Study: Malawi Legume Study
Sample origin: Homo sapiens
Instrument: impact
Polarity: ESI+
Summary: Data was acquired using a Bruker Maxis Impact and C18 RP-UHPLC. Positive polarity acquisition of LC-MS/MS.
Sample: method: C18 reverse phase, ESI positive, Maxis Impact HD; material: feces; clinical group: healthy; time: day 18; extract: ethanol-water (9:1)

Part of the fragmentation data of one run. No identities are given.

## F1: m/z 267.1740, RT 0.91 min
-----
137.0643 -- 32
138.0675 -- 4
176.1491 -- 5
177.1225 -- 5
179.0739 -- 16
234.0350 -- 4
234.0962 -- 5
250.1447 -- 35
251.1499 -- 9
267.1720 -- 100
-----

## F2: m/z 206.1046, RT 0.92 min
-----
118.0728 -- 10
125.9906 -- 4
132.0846 -- 7
143.0780 -- 5
144.0835 -- 12
146.0659 -- 48
147.0691 -- 10
160.1020 -- 8
188.0753 -- 100
189.0733 -- 11
-----

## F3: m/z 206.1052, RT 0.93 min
-----
118.0708 -- 17
130.0712 -- 6
144.0888 -- 4
146.0405 -- 3
146.0645 -- 28
159.0957 -- 4
170.0617 -- 4
188.0743 -- 100
189.0780 -- 11
-----

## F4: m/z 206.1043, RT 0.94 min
-----
117.0633 -- 5
118.0717 -- 18
132.0845 -- 9
143.0809 -- 6
144.0856 -- 10
146.0654 -- 47
159.0970 -- 6
188.0743 -- 100
189.0766 -- 5
189.0907 -- 4
-----

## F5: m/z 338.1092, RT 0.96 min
-----
184.1102 -- 36
194.1050 -- 93
196.1303 -- 33
229.1076 -- 49
237.8811 -- 40
255.1098 -- 48
312.9468 -- 35
313.1430 -- 34
331.2280 -- 57
338.1074 -- 100
-----

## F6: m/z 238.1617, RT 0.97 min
-----
84.9693 -- 29
120.0902 -- 15
139.0882 -- 30
149.0139 -- 20
149.0640 -- 64
150.0707 -- 31
166.0911 -- 24
201.9238 -- 14
207.0977 -- 16
220.1359 -- 100
-----

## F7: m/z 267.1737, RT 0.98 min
-----
137.0661 -- 71
138.0741 -- 8
166.0834 -- 5
179.0760 -- 10
233.1525 -- 4
240.9666 -- 6
247.2013 -- 5
250.1468 -- 35
251.1472 -- 17
267.1749 -- 100
-----

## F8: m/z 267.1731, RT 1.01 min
-----
137.0650 -- 62
138.0660 -- 4
151.0832 -- 4
166.0921 -- 4
179.0743 -- 4
194.1226 -- 3
250.1474 -- 52
251.1593 -- 6
252.1624 -- 3
267.1722 -- 100
-----

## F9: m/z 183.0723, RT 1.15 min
-----
95.0896 -- 5
97.9761 -- 13
98.9745 -- 5
113.9673 -- 15
131.9791 -- 12
137.0651 -- 30
137.9787 -- 6
141.9632 -- 14
159.9763 -- 49
165.0597 -- 100
-----

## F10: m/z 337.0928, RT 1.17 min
-----
257.0048 -- 100
294.9015 -- 71
296.9516 -- 71
307.1481 -- 64
313.2086 -- 83
313.9671 -- 64
321.0256 -- 62
328.6515 -- 86
331.2097 -- 86
333.1691 -- 57
-----

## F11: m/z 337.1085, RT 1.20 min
-----
110.0164 -- 7
115.0957 -- 6
140.0769 -- 6
262.9230 -- 6
269.9209 -- 7
270.8942 -- 6
272.9652 -- 7
302.3148 -- 8
325.9765 -- 8
337.1079 -- 100
-----

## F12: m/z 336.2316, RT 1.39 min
-----
113.0061 -- 79
206.1220 -- 100
207.1306 -- 77
216.0227 -- 67
220.0311 -- 67
230.8799 -- 72
237.9356 -- 67
282.2387 -- 91
311.9562 -- 98
320.9442 -- 70
-----
